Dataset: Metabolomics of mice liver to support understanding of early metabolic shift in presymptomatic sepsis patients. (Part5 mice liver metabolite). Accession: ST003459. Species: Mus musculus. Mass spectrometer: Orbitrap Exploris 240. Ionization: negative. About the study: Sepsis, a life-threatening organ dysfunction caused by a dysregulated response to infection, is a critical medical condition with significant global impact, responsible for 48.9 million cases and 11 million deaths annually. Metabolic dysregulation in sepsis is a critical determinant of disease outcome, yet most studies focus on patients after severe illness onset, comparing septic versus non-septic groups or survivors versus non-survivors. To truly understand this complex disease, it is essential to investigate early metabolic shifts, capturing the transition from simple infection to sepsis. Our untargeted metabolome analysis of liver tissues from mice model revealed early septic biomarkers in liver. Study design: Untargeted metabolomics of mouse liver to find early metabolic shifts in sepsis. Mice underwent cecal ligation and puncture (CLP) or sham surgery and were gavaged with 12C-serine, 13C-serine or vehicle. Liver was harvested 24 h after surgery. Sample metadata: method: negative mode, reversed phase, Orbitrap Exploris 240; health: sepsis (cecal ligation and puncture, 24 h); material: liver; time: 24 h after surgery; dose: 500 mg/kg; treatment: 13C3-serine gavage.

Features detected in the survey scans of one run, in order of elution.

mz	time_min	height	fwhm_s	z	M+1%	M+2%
531.210	6.58	2.3e5	3	-	-	-
521.181	6.58	1.9e5	3	1	35	33
729.383	6.58	1.9e5	3	-	-	-
546.330	6.58	1.7e5	2	-	-	-
548.200	6.58	1.7e5	3	-	-	-
574.383	6.58	1.5e5	2	-	-	-
485.205	6.58	1.3e5	3	-	-	-
430.181	6.58	1.1e5	3	-	-	-
654.335	6.58	1.0e5	3	-	-	-
874.427	6.58	8.7e4	3	-	-	-
395.122	6.58	5.0e4	3	-	-	-
931.453	6.59	3.8e5	3	1	54	19
571.314	6.59	2.4e5	3	-	-	-
431.215	6.59	1.9e5	3	-	-	-
384.100	6.59	1.3e5	3	-	-	-
470.310	6.59	1.2e5	2	-	-	-
370.033	6.59	1.1e5	3	-	-	-
560.367	6.59	9.8e4	3	-	-	-
406.197	6.59	8.3e4	7	-	-	-
371.041	6.59	8.1e4	3	-	-	-
401.071	6.59	7.2e4	3	-	-	-
458.262	6.59	6.9e4	4	-	-	-
343.096	6.60	3.8e5	3	1	18	35
576.238	6.60	3.2e5	3	1	40	-
578.356	6.60	2.9e5	3	-	-	-
311.159	6.60	2.9e5	3	-	-	-
414.186	6.60	2.3e5	3	1	18	-
333.068	6.60	2.1e5	3	-	-	-
588.399	6.60	1.7e5	3	-	-	-
379.146	6.60	1.4e5	3	-	-	-
342.088	6.60	1.3e5	3	-	-	-
279.148	6.60	1.2e5	3	-	-	-
244.169	6.60	1.2e5	3	-	-	-
411.084	6.60	1.2e5	3	-	-	-
386.098	6.60	1.1e5	3	-	-	-
368.036	6.60	1.1e5	3	-	-	-
369.044	6.60	1.1e5	3	-	-	-
458.212	6.60	1.1e5	3	-	-	-
489.027	6.60	8.9e4	3	-	-	-
335.065	6.60	7.9e4	3	-	-	-
328.149	6.60	7.4e4	3	-	-	-
359.140	6.60	6.9e4	3	-	-	-
363.189	6.60	6.0e4	3	-	-	-
336.170	6.60	5.8e4	3	-	-	-
390.225	6.60	5.8e4	3	-	-	-
456.081	6.60	5.4e4	3	-	-	-
366.146	6.61	3.6e5	3	1	21	-
286.177	6.61	2.8e5	3	1	25	-
616.311	6.61	2.3e5	3	1	30	-
644.306	6.61	2.2e5	3	-	-	-
380.182	6.61	1.6e5	3	-	-	-
334.177	6.61	1.6e5	6	1	22	-
370.154	6.61	1.4e5	3	-	-	-
407.193	6.61	1.1e5	3	-	-	-
448.170	6.61	1.0e5	3	-	-	-
480.139	6.61	7.5e4	3	-	-	-
725.316	6.61	6.4e4	3	2	52	-
824.489	6.61	5.8e4	3	-	-	-
689.322	6.61	5.1e4	4	2	77	-
399.273	6.62	3.5e5	3	1	21	-
371.266	6.62	3.3e5	3	-	-	-
333.113	6.62	2.0e5	3	-	-	-
601.321	6.62	1.5e5	3	-	-	-
431.251	6.62	1.4e5	3	-	-	-
378.203	6.62	1.3e5	3	-	-	-
680.817	6.62	1.2e5	3	-	-	-
348.193	6.62	7.7e4	5	-	-	-
387.225	6.62	6.4e4	5	-	-	-
391.199	6.62	6.2e4	3	-	-	-
501.219	6.62	5.2e4	5	-	-	-
719.410	6.62	5.1e4	5	-	-	-
525.341	6.63	2.2e5	3	-	-	-
705.408	6.63	1.4e5	3	-	-	-
754.402	6.63	8.7e4	3	2	76	-
203.092	6.63	5.9e4	4	-	-	-
421.209	6.65	2.9e5	3	-	-	-
259.130	6.65	2.7e5	5	1	15	-
489.124	6.65	2.2e5	3	-	-	-
375.131	6.65	2.0e5	3	-	-	-
411.108	6.65	1.9e5	3	-	-	-
357.214	6.65	1.9e5	3	1	15	-
421.137	6.65	1.7e5	3	-	-	-
865.019	6.65	1.5e5	3	2	105	-
438.127	6.65	1.0e5	3	-	-	-
605.833	6.65	9.9e4	3	-	-	-
474.171	6.65	7.7e4	4	-	-	-
255.089	6.65	7.2e4	3	-	-	-
471.208	6.65	6.8e4	3	-	-	-
229.119	6.65	6.2e4	3	-	-	-
829.447	6.65	6.2e4	3	-	-	-
279.084	6.66	3.9e5	3	1	9	-
334.123	6.66	3.1e5	3	-	-	-
371.230	6.66	2.6e5	3	-	-	-
492.246	6.66	2.3e5	3	-	-	-
514.325	6.66	2.3e5	3	-	-	-
415.220	6.66	1.8e5	3	-	-	-
897.452	6.66	1.7e5	3	2	88	-
430.181	6.66	1.6e5	3	-	-	-
485.223	6.66	1.1e5	4	-	-	-
888.022	6.66	1.1e5	3	2	91	-
159.066	6.66	1.1e5	3	-	-	-
396.154	6.66	5.3e4	4	-	-	-
407.206	6.66	5.3e4	6	-	-	-
360.214	6.67	3.4e5	3	1	14	-
314.209	6.67	3.3e5	3	1	20	-
328.224	6.67	2.4e5	3	-	-	-
350.185	6.67	2.1e5	3	-	-	-
456.283	6.67	2.0e5	3	-	-	-
428.201	6.67	2.0e5	3	-	-	-
445.231	6.67	1.9e5	5	-	-	-
241.119	6.67	1.7e5	3	-	-	-
429.236	6.67	1.3e5	5	-	-	-
390.204	6.67	1.2e5	3	-	-	-
373.188	6.67	1.0e5	3	-	-	-
904.960	6.67	1.0e5	3	2	86	-
443.251	6.67	9.5e4	4	-	-	-
442.267	6.67	8.3e4	3	-	-	-
274.112	6.67	7.0e4	3	-	-	-
352.182	6.67	6.9e4	3	-	-	-
344.183	6.68	3.5e5	3	1	19	-
558.388	6.68	3.3e5	3	1	35	-
548.270	6.68	3.3e5	3	-	-	-
368.036	6.68	1.5e5	3	-	-	-
359.140	6.68	9.9e4	3	-	-	-
638.280	6.68	8.8e4	2	-	-	-
371.041	6.68	7.4e4	3	-	-	-
328.149	6.68	7.2e4	3	-	-	-
343.096	6.69	4.0e5	3	-	-	-
311.159	6.69	4.0e5	3	-	-	-
576.239	6.69	3.4e5	3	-	-	-
505.304	6.69	2.8e5	3	-	-	-
701.892	6.69	2.2e5	3	2	92	-
641.314	6.69	2.2e5	3	1	42	-
619.307	6.69	1.9e5	3	-	-	-
384.099	6.69	1.7e5	3	-	-	-
293.114	6.69	1.6e5	3	-	-	-
342.088	6.69	1.6e5	3	-	-	-
345.096	6.69	1.5e5	3	-	-	-
529.299	6.69	1.5e5	3	-	-	-
244.169	6.69	1.5e5	3	-	-	-
372.099	6.69	1.4e5	2	-	-	-
386.099	6.69	1.4e5	3	-	-	-
279.148	6.69	1.4e5	3	-	-	-
379.146	6.69	1.4e5	3	-	-	-
199.182	6.69	1.2e5	3	-	-	-
670.313	6.69	1.2e5	3	-	-	-
411.084	6.69	1.1e5	3	-	-	-
699.863	6.69	1.0e5	3	2	110	-
369.044	6.69	9.4e4	3	-	-	-
805.412	6.69	9.0e4	3	-	-	-
401.071	6.69	8.7e4	3	-	-	-
370.033	6.69	7.8e4	5	-	-	-
489.027	6.69	7.4e4	3	-	-	-
459.246	6.69	5.8e4	6	-	-	-
329.089	6.69	5.6e4	3	-	-	-
281.145	6.69	5.4e4	3	-	-	-
456.080	6.69	5.0e4	3	-	-	-
366.180	6.70	3.5e5	3	-	-	-
539.291	6.70	3.2e5	3	-	-	-
657.845	6.70	2.9e5	3	2	81	-
393.199	6.70	2.8e5	3	1	37	-
364.188	6.70	2.7e5	3	1	22	-
759.405	6.70	2.6e5	3	1	41	-
286.177	6.70	2.6e5	4	1	26	-
440.035	6.70	1.2e5	3	-	-	-
487.109	6.70	1.1e5	3	-	-	-
373.115	6.70	1.1e5	3	-	-	-
409.091	6.70	1.1e5	3	-	-	-
419.121	6.70	7.7e4	3	-	-	-
283.084	6.70	7.7e4	3	-	-	-
513.304	6.70	7.7e4	2	-	-	-
421.176	6.70	7.3e4	3	-	-	-
436.112	6.70	6.5e4	3	-	-	-
472.174	6.71	2.7e5	3	-	-	-
517.325	6.71	1.4e5	3	1	40	-
549.270	6.71	1.3e5	4	-	-	-
368.177	6.71	1.0e5	3	-	-	-
389.187	6.71	1.0e5	3	-	-	-
425.163	6.71	8.8e4	3	-	-	-
428.251	6.71	8.5e4	6	-	-	-
641.343	6.71	6.3e4	3	2	120	-
577.300	6.71	5.3e4	5	-	-	-
452.183	6.71	5.2e4	3	-	-	-
608.367	6.72	1.7e5	3	-	-	-
521.335	6.72	1.6e5	3	-	-	-
392.183	6.72	1.6e5	6	-	-	-
406.235	6.72	1.5e5	4	-	-	-
332.165	6.72	8.9e4	4	-	-	-
451.220	6.72	8.7e4	3	-	-	-
112.988	6.72	7.7e4	11	-	-	-
551.309	6.72	6.6e4	2	-	-	-
479.299	6.73	2.5e5	3	1	25	-
415.220	6.73	1.9e5	3	-	-	-
405.251	6.73	1.7e5	3	-	-	-
404.192	6.73	1.4e5	3	-	-	-
225.008	6.73	1.4e5	7	-	-	-
377.183	6.73	1.2e5	3	-	-	-
529.213	6.73	1.1e5	3	-	-	-
757.857	6.73	7.3e4	3	-	-	-
510.273	6.73	7.0e4	3	-	-	-
406.200	6.73	6.2e4	3	-	-	-
797.417	6.73	6.0e4	3	-	-	-
431.194	6.73	5.9e4	3	-	-	-
350.172	6.74	3.8e5	3	-	-	-
718.363	6.74	3.7e5	3	2	76	-
334.177	6.74	2.3e5	3	1	13	-
371.230	6.74	2.3e5	3	-	-	-
360.193	6.74	2.1e5	5	1	27	-
121.029	6.74	1.9e5	3	-	-	-
753.882	6.74	1.4e5	3	2	91	-
401.241	6.74	1.3e5	3	-	-	-
487.161	6.74	1.2e5	3	-	-	-
414.180	6.74	9.2e4	3	-	-	-
426.167	6.74	9.1e4	3	-	-	-
565.177	6.74	7.9e4	3	-	-	-
300.136	6.74	6.4e4	3	-	-	-
573.326	6.74	6.3e4	3	-	-	-
451.183	6.74	6.3e4	4	-	-	-
357.128	6.76	3.7e5	3	-	-	-
879.447	6.76	2.6e5	3	2	73	-
320.162	6.76	2.6e5	3	-	-	-
413.241	6.76	1.3e5	5	-	-	-
207.012	6.76	9.6e4	3	-	-	-
384.251	6.76	9.5e4	3	-	-	-
424.209	6.76	8.5e4	3	-	-	-
275.104	6.76	7.2e4	3	-	-	-
158.082	6.76	7.1e4	7	-	-	-
452.238	6.76	7.1e4	3	-	-	-
478.212	6.76	6.6e4	3	-	-	-
215.092	6.76	5.5e4	3	-	-	-
391.149	6.77	3.4e5	3	-	-	-
412.050	6.77	2.8e5	3	-	-	-
784.440	6.77	2.4e5	3	1	35	-
377.081	6.77	2.3e5	3	-	-	-
345.143	6.77	2.1e5	3	-	-	-
372.214	6.77	1.9e5	3	-	-	-
413.131	6.77	1.4e5	3	-	-	-
367.052	6.77	1.3e5	3	-	-	-
624.373	6.77	1.2e5	3	-	-	-
687.351	6.77	9.6e4	3	-	-	-
379.081	6.77	8.7e4	3	-	-	-
362.133	6.77	8.2e4	3	-	-	-
418.084	6.77	7.6e4	3	-	-	-
638.357	6.77	7.0e4	3	-	-	-
403.028	6.77	6.7e4	3	-	-	-
612.339	6.77	6.1e4	3	-	-	-
445.068	6.77	5.8e4	3	-	-	-
313.132	6.77	5.1e4	2	-	-	-
822.485	6.78	2.4e5	3	2	92	-
307.130	6.78	1.7e5	3	-	-	-
690.800	6.78	1.6e5	3	2	96	-
151.040	6.78	1.6e5	3	-	-	-
414.046	6.78	9.7e4	3	-	-	-
472.243	6.78	8.5e4	3	-	-	-
685.426	6.78	6.2e4	3	-	-	-
402.021	6.78	5.6e4	9	-	-	-
711.377	6.79	1.7e5	3	-	-	-
159.066	6.79	1.4e5	4	-	-	-
677.424	6.79	1.1e5	3	1	37	-
115.076	6.79	1.0e5	3	-	-	-
762.897	6.79	1.0e5	2	-	-	-
766.413	6.79	9.6e4	3	2	63	-
526.289	6.79	9.3e4	3	-	-	-
903.469	6.79	8.5e4	3	2	103	-
692.374	6.79	5.1e4	3	1	37	-
435.239	6.80	3.8e5	3	1	20	33
445.267	6.80	3.2e5	3	1	24	-
399.261	6.80	3.1e5	3	1	19	-
344.219	6.80	2.9e5	3	-	-	-
496.209	6.80	2.4e5	3	-	-	-
314.172	6.80	2.2e5	3	-	-	-
462.257	6.80	2.2e5	3	1	21	-
479.218	6.80	2.1e5	3	-	-	-
492.196	6.80	1.8e5	3	1	27	-
428.165	6.80	8.8e4	3	-	-	-
762.443	6.80	7.9e4	3	-	-	-
780.888	6.80	7.1e4	3	2	71	-
923.995	6.80	6.1e4	3	2	106	-
397.246	6.80	5.9e4	5	-	-	-
458.244	6.80	5.7e4	3	-	-	-
179.035	6.80	5.1e4	4	-	-	-
362.175	6.81	4.0e5	3	-	-	-
558.315	6.81	2.7e5	3	-	-	-
465.185	6.81	2.7e5	3	-	-	-
364.201	6.81	2.3e5	3	-	-	-
486.294	6.81	2.1e5	3	1	22	-
378.167	6.81	1.5e5	3	-	-	-
391.220	6.81	1.5e5	3	-	-	-
293.114	6.81	1.5e5	3	-	-	-
390.171	6.81	1.1e5	3	-	-	-
476.168	6.81	1.0e5	3	-	-	-
461.089	6.81	7.9e4	3	-	-	-
845.453	6.82	3.8e5	3	2	98	-
392.219	6.82	2.2e5	3	-	-	-
503.252	6.82	2.0e5	3	-	-	-
837.458	6.82	1.3e5	3	2	73	-
499.289	6.82	1.2e5	2	-	-	-
146.961	6.82	8.3e4	134	-	-	-
600.286	6.82	7.3e4	3	-	-	-
544.263	6.82	7.0e4	3	-	-	-
430.160	6.82	5.6e4	4	-	-	-
439.235	6.83	2.7e5	3	-	-	-
606.388	6.83	2.2e5	3	1	32	-
428.202	6.83	1.6e5	3	-	-	-
726.319	6.83	1.6e5	3	2	59	-
405.251	6.83	9.7e4	3	-	-	-
431.233	6.83	8.2e4	3	-	-	-
910.930	6.83	8.1e4	3	2	57	-
796.371	6.83	6.1e4	4	-	-	-
391.149	6.84	2.8e5	5	1	18	-
412.050	6.84	2.7e5	4	-	-	-
592.372	6.84	2.2e5	3	-	-	-
852.462	6.84	2.0e5	3	2	78	-
377.081	6.84	1.9e5	5	1	22	35
230.140	6.84	1.8e5	3	-	-	-
599.305	6.84	1.6e5	3	-	-	-
345.143	6.84	1.6e5	5	1	24	-
663.409	6.84	1.4e5	3	1	33	-
543.316	6.84	1.4e5	4	1	30	-
545.226	6.84	1.4e5	3	-	-	-
629.803	6.84	1.3e5	3	-	-	-
875.465	6.84	1.1e5	3	2	78	-
654.236	6.84	1.1e5	3	-	-	-
313.133	6.84	1.1e5	3	-	-	-
594.330	6.84	9.7e4	3	1	34	-
247.119	6.84	9.7e4	3	-	-	-
406.084	6.84	9.7e4	3	-	-	-
467.211	6.84	9.6e4	3	-	-	-
236.979	6.84	8.5e4	5	-	-	-
709.397	6.84	8.2e4	3	-	-	-
418.084	6.84	8.1e4	3	-	-	-
606.304	6.84	6.5e4	2	-	-	-
735.419	6.84	6.1e4	5	-	-	-
570.326	6.84	6.0e4	3	-	-	-
445.068	6.84	5.9e4	4	-	-	-
403.028	6.84	5.1e4	3	-	-	-
644.207	6.84	5.1e4	2	-	-	-
401.241	6.86	3.7e5	3	1	21	-
578.357	6.86	1.8e5	3	-	-	-
499.239	6.86	1.7e5	3	1	25	-
385.246	6.86	1.5e5	3	-	-	-
414.186	6.86	1.2e5	3	-	-	-
421.223	6.86	1.2e5	3	-	-	-
515.234	6.86	1.2e5	7	-	-	-
431.252	6.86	1.2e5	3	-	-	-
415.256	6.86	1.1e5	3	-	-	-
448.241	6.86	7.8e4	3	-	-	-
672.290	6.86	5.3e4	3	-	-	-
344.219	6.87	2.7e5	3	-	-	-
340.224	6.87	2.4e5	3	-	-	-
584.292	6.87	2.3e5	3	-	-	-
506.276	6.87	1.8e5	3	1	29	-
470.299	6.87	1.3e5	3	-	-	-
413.131	6.87	1.0e5	5	-	-	-
529.281	6.87	6.9e4	3	1	33	-
462.186	6.87	6.7e4	3	-	-	-
384.170	6.87	6.5e4	5	-	-	-
437.217	6.87	6.4e4	7	-	-	-
362.133	6.87	6.0e4	4	-	-	-
217.108	6.88	3.9e5	3	-	-	-
429.236	6.88	3.6e5	3	1	23	-
172.098	6.88	1.7e5	5	-	-	-
516.304	6.88	1.6e5	5	1	24	-
131.071	6.88	1.2e5	5	-	-	-
405.214	6.88	1.1e5	8	-	-	-
516.268	6.88	9.4e4	4	-	-	-
867.409	6.88	6.4e4	3	-	-	-
543.228	6.88	6.3e4	2	-	-	-
810.388	6.88	5.8e4	3	-	-	-
575.355	6.88	5.7e4	3	-	-	-
719.436	6.89	3.4e5	3	1	44	-
441.272	6.89	3.4e5	3	-	-	-
504.268	6.89	3.2e5	3	1	25	-
785.388	6.89	2.8e5	3	1	34	-
635.378	6.89	2.6e5	3	-	-	-
401.220	6.89	1.9e5	3	-	-	-
500.256	6.89	1.6e5	3	-	-	-
521.298	6.89	1.4e5	3	-	-	-
443.251	6.89	1.1e5	3	-	-	-
350.151	6.89	9.6e4	3	-	-	-
403.199	6.89	7.1e4	3	-	-	-
457.267	6.89	6.8e4	3	-	-	-
362.208	6.90	3.0e5	3	1	14	-
393.191	6.90	2.7e5	3	1	31	27
420.210	6.90	2.6e5	3	-	-	-
243.135	6.90	2.3e5	4	-	-	-
910.415	6.90	2.3e5	5	1	48	19
595.220	6.90	2.2e5	3	1	29	-
425.203	6.90	1.3e5	3	-	-	-
722.344	6.90	1.0e5	3	2	64	-
664.295	6.90	1.0e5	3	-	-	-
198.114	6.90	9.7e4	5	-	-	-
416.197	6.90	8.8e4	3	-	-	-
411.261	6.90	8.1e4	3	-	-	-
476.201	6.90	6.8e4	5	-	-	-
279.112	6.90	6.1e4	3	-	-	-
424.192	6.90	5.3e4	3	-	-	-
528.341	6.91	1.5e5	3	-	-	-
564.318	6.91	1.4e5	3	1	32	-
642.332	6.91	1.3e5	3	-	-	-
